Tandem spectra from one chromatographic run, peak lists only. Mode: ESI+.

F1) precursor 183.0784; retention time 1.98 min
strong (>30%): 141.958 142.961
medium (5-30%): 97.970 106.930 115.949 117.936 123.076 125.063 137.095 139.964 143.974 152.061 155.041 159.975 164.041 165.098 167.112 181.084

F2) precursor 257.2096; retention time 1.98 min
strong (>30%): 97.070 139.116 140.066 181.162 184.105 192.972 194.993 195.070 197.144 197.197 200.179 209.101 213.185 219.119 236.141 239.111 255.115 255.229

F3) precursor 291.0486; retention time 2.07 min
strong (>30%): 123.047 139.042 160.138 165.055
medium (5-30%): 105.073 118.066 138.068 140.043 158.123 195.020 197.075 210.029 214.145 215.054 228.957 249.075 273.072 289.216

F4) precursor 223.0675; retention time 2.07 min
strong (>30%): 121.053 134.008 137.058 154.998 165.006 184.013 203.121 217.073 221.070 221.118
medium (5-30%): 182.975

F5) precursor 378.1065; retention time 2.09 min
strong (>30%): 139.062 163.025 165.067 171.092 191.077 199.063 210.064 218.074 223.099 243.082 251.091 264.032 267.113 317.193 324.225 348.319 376.189 376.229

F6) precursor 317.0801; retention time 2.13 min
strong (>30%): 107.068 108.056 122.038 123.118 159.110 161.062 167.070 183.101 185.086 187.084 197.080 209.070 209.093 227.089 249.079 253.113 256.143 263.097

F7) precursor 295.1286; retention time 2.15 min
strong (>30%): 136.081 160.139 293.249
medium (5-30%): 98.100 106.055 137.081 142.117 169.083 181.044 197.035 213.109 217.137 249.152 253.075 257.007 268.083 278.144 293.101

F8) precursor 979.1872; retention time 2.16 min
strong (>30%): 501.161 502.166 648.086 933.089
medium (5-30%): 299.118 299.183 371.032 399.076 721.201 727.430 757.669 842.032 857.971 893.080 893.496 922.019 976.774 977.418

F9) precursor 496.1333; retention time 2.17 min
strong (>30%): 110.041 116.899 133.052 152.978 178.943 185.083 199.066 227.097 263.095 264.090 299.160 345.125 347.128 351.104 359.130 371.270 409.742 493.268

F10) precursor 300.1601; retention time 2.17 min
strong (>30%): 122.046 137.062 168.974 241.089 241.108 257.250 258.256 283.174
medium (5-30%): 122.033 122.842 139.034 140.070 179.002 185.094 214.043 220.065 223.061 275.254

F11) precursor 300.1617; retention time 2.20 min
strong (>30%): 97.107 103.082 125.054 137.063 145.063 185.075 202.053 251.107 257.252 259.067
medium (5-30%): 221.233 239.240 241.001 247.139 258.090 282.072 282.175 283.177

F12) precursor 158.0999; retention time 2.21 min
strong (>30%): 102.094 112.031 117.936 123.087 141.958 156.050 156.083

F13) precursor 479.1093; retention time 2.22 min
strong (>30%): 107.053 115.038 115.077 123.041 133.061 141.031 159.096 179.032 185.081 194.056 203.028 227.090 263.090 281.101 293.108 303.090 353.113 385.418

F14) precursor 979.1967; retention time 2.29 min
strong (>30%): 501.153 502.155
medium (5-30%): 164.927 310.136 317.076 401.054 431.943 439.066 442.220 484.187 497.206 499.160 517.110 598.629 637.078 729.961 757.659 789.034

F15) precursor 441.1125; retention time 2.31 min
strong (>30%): 91.046 114.957 125.060 183.104 187.120 248.123 257.020 279.035 292.750 298.004 342.130 347.088 354.135 356.186 395.197 424.148 432.200 439.191

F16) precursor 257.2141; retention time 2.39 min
strong (>30%): 91.054 105.077 121.104 145.120 166.133 173.128 176.121 181.082 195.204 199.096 202.118 213.158 214.159 215.051 222.088 239.134 241.106 255.092

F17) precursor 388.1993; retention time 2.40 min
strong (>30%): 371.227
medium (5-30%): 133.065 150.973 173.079 207.132 208.055 222.143 237.041 256.114 268.057 271.162 274.083 298.172 317.107 327.202 336.140 345.129 351.185

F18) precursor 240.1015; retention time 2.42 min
strong (>30%): 95.091 96.062 127.085 133.063 136.097 149.140 153.059 154.970 160.916 163.079 174.080 181.050 192.809 197.144 223.048
medium (5-30%): 198.976 203.202

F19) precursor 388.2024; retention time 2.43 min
strong (>30%): 371.228 372.233
medium (5-30%): 103.059 123.081 133.087 134.061 149.027 156.102 162.018 167.035 207.132 221.135 238.069 265.155 283.175 315.981 326.184 371.780

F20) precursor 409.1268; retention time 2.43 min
strong (>30%): 166.996 168.858 191.083 207.126 217.997 219.163 226.114 243.135 253.154 258.131 294.161 324.121 332.102 363.207 375.195 403.741 407.244 407.282

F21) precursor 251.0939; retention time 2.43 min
strong (>30%): 107.063 107.969 108.046 121.101 128.965 129.101 158.962 189.159 207.977 211.989 215.156 217.120 226.165 232.082 249.076
medium (5-30%): 149.132

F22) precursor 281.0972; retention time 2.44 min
strong (>30%): 106.122 123.092 133.086 150.971 155.142 166.084 168.080 173.131 183.956 189.044 197.130 219.216 221.138 223.200 239.062 265.157 279.124
medium (5-30%): 127.101

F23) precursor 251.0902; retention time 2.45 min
strong (>30%): 112.033 117.062 121.084 128.083 132.098 142.063 149.955 169.075 177.068 177.166 180.969 189.049 191.953 218.127 223.054 228.073 231.210 249.141

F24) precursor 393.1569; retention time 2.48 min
strong (>30%): 149.024
medium (5-30%): 145.137 182.082 217.886 236.732 244.104 259.069 265.116 265.295 270.130 291.750 307.045 346.146 351.208 359.280 363.218 377.682 391.320

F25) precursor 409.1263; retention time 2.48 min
strong (>30%): 102.096 148.046 181.084 223.081 225.116 229.244 240.726 250.077 279.157 303.103 310.974 325.017 332.041 341.154 363.127 377.674 393.172 407.168

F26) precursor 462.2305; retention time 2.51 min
strong (>30%): 129.103 142.949 209.081 279.074 279.168 281.944 283.130 285.128 287.148 342.148 352.025 384.204 391.203 403.150 415.122 445.257 446.268 446.726

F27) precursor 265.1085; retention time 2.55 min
strong (>30%): 109.106 115.064 121.034 121.102 128.065 129.074 148.082 159.083 174.062 181.117 205.123 209.066 212.068 224.034 227.079 247.249 249.119 251.088

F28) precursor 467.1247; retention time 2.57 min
strong (>30%): 155.082 176.087 195.098 201.129 257.058 265.149 277.083 278.105 281.130 297.156 355.222 364.156 370.105 415.722 443.800 453.953 455.549 465.256

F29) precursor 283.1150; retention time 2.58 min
strong (>30%): 200.109 207.172 208.121 209.110 212.071 217.128 223.257 227.079 229.125 230.218 247.134 251.072 251.094 259.069 261.870 266.143 281.103 281.140

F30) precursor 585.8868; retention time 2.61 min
strong (>30%): 102.058 187.131 245.134 313.112 323.145 326.120 339.164 342.977 343.095 353.221 359.099 370.231 424.214 476.923 496.155 528.285 569.174 571.161

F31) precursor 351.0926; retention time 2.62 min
strong (>30%): 98.981 114.065 137.970 139.050 178.986 179.074 181.106 185.024 195.104 197.091 199.066 202.110 218.174 257.080 257.240 304.172 332.052 349.197

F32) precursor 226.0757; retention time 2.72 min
strong (>30%): 113.967 123.081 125.141 141.959 152.115 154.122 157.995 165.090 169.127 173.042 183.064 183.986 189.126 195.123 201.994 208.058 209.119 209.150

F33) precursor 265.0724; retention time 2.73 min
strong (>30%): 249.113
medium (5-30%): 116.067 118.092 128.067 142.080 152.073 157.071 158.126 161.062 173.066 188.082 189.140 205.086 207.105 247.170 250.119 263.135 263.195

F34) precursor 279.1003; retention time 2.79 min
strong (>30%): 101.065 101.933 105.034 105.075 107.049 158.110 169.109 178.044 182.883 185.032 187.063 197.066 218.139 230.128 233.068 239.089 258.086 277.106

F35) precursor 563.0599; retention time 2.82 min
strong (>30%): 120.085 173.076 186.097 197.082 204.033 233.099 249.167 278.104 296.121 349.107 371.818 389.198 415.264 451.683 478.210 524.153 538.761 543.298

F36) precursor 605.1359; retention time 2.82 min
strong (>30%): 92.021 109.064 152.051 199.046 238.093 253.103 253.141 360.092 401.118 429.155 512.621 517.164 521.600 525.644 578.270 602.303 602.970 603.219

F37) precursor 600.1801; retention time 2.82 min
strong (>30%): 249.114
medium (5-30%): 144.833 199.080 204.041 204.080 224.985 227.136 233.114 267.128 284.205 311.153 327.076 393.675 533.954 584.893 587.287 595.802 597.319

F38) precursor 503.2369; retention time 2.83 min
strong (>30%): 133.090 135.006 175.093 177.113 177.145 213.121 228.130 265.168 307.056 309.188 353.221 371.078 375.404 397.241 415.251 453.216 459.286 500.122

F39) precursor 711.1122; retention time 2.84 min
strong (>30%): 279.111 285.054 296.117 319.032 322.078 334.821 349.145 359.134 365.171 454.670 474.180 480.267 557.145 613.346 652.146 667.632 685.330 704.331

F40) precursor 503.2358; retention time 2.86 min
strong (>30%): 113.028 133.088 163.860 194.088 221.152 261.976 267.130 271.093 281.190 306.185 327.664 347.084 350.131 388.088 414.085 418.148 422.887 501.249

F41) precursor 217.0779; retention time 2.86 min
strong (>30%): 97.070 111.050 111.079 112.029 127.056 129.092 134.071 145.070 158.927 173.078 174.993 177.018 178.986 185.818 198.053 201.093 205.066 215.119

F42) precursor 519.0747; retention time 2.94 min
strong (>30%): 129.105 137.069 158.116 178.028 181.047 194.157 218.083 228.058 251.122 278.145 283.189 317.055 325.125 363.162 369.064 473.660 481.214 508.103

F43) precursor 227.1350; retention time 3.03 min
strong (>30%): 83.017 97.068 109.110 112.086 123.085 127.114 131.094 146.062 165.096 167.144 173.135 180.010 186.151 191.146 198.135 206.076 209.018 209.157

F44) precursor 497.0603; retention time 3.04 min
strong (>30%): 181.050 343.102 344.113
medium (5-30%): 137.027 146.069 153.059 167.923 172.041 198.123 239.081 294.186 297.104 325.102 347.106 460.926 494.892 495.171 495.264

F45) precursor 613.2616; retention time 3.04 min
strong (>30%): 155.077 167.076 170.001 216.133 240.051 285.001 310.175 318.865 341.100 353.263 355.173 368.163 369.220 490.968 500.206 554.115 590.660 610.575

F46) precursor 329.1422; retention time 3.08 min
strong (>30%): 137.061 145.082 159.063 166.084 177.113 210.121 211.130 223.129 230.152 238.051 253.097 281.120 293.215 307.164 318.196 318.699 319.217 327.153

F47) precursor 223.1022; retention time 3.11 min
strong (>30%): 116.991 142.966 151.081 178.020 183.010 183.093 190.063 191.022 192.091 203.073 205.083 206.125 221.150
medium (5-30%): 179.071 191.044

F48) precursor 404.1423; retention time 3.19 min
strong (>30%): 115.083 166.092 187.052 254.146 256.159 263.160 272.146 277.140 311.171 329.193 353.150 356.122 367.288 373.713 391.841 401.127 402.127 402.157

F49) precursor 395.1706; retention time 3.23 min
strong (>30%): 133.090 166.093 188.108 221.135 232.132 299.177 384.237 384.739 393.236
medium (5-30%): 89.069 162.132 177.109 191.039 210.119 265.169 366.176 380.096 393.376

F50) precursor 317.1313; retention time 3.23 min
strong (>30%): 107.052 187.113 281.147
medium (5-30%): 108.056 147.089 148.089 149.065 165.070 165.088 169.057 173.066 219.107 223.123 245.072 251.040 263.137 301.139 315.102

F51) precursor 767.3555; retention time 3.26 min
strong (>30%): 175.104 181.055 197.044 198.084 210.084 251.138 262.118 324.139 327.109 386.150 410.444 453.110 475.060 581.208 619.731 649.171 752.431 765.288

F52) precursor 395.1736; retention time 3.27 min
strong (>30%): 149.028 160.147 166.093 177.110 188.104 210.116 221.140 232.129 384.237 384.735 393.221
medium (5-30%): 133.088 144.077 235.075 243.153 276.157 354.232 377.230

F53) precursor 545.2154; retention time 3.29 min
strong (>30%): 111.047 147.120 181.052 195.098 265.074 283.157 334.088 335.105 357.145 422.146 483.088 500.215 528.280 531.496 542.811 543.188 543.482 543.526

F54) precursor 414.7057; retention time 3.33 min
strong (>30%): 133.088 254.141 265.165 276.166 406.242
medium (5-30%): 103.043 132.112 137.102 168.907 188.110 205.095 210.117 212.073 225.110 320.188 335.131 351.197 369.145

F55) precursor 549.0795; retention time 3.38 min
strong (>30%): 98.977 131.010 132.110 147.113 179.066 179.106 183.051 233.087 249.096 282.025 302.851 320.125 337.113 338.137 376.180 526.508 534.599 546.282

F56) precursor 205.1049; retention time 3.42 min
strong (>30%): 95.049 158.038 178.121 179.039 179.124 186.962 188.115

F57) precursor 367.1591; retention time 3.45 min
strong (>30%): 131.014 135.029 141.928 149.101 159.025 161.093 189.074 245.150 249.812 251.123 255.141 291.171 305.106 309.161 321.339 325.096 365.135 365.193

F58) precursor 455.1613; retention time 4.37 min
strong (>30%): 102.070 124.080 133.090 155.100 177.113 221.142
medium (5-30%): 113.982 146.095 166.094 190.120 215.139 225.113 233.774 243.157 401.174 439.329 452.830 453.259

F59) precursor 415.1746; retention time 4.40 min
strong (>30%): 115.079 171.100 181.042 202.045 219.083 223.126 225.125 227.128 247.139 249.086 260.259 274.097 289.213 329.168 377.230 395.241 397.223 413.032

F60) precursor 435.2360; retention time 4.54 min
strong (>30%): 102.070 118.085 133.090 137.063 157.121 171.103 175.104 177.114 184.081 255.235 256.235 269.138 335.197 343.158 376.157 433.209 433.217 433.246

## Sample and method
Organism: Homo sapiens
Acquired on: maXis
Clinical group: healthy
Method: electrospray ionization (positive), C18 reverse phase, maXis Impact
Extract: ethanol-water (1:1)
Material: skin swab
Title: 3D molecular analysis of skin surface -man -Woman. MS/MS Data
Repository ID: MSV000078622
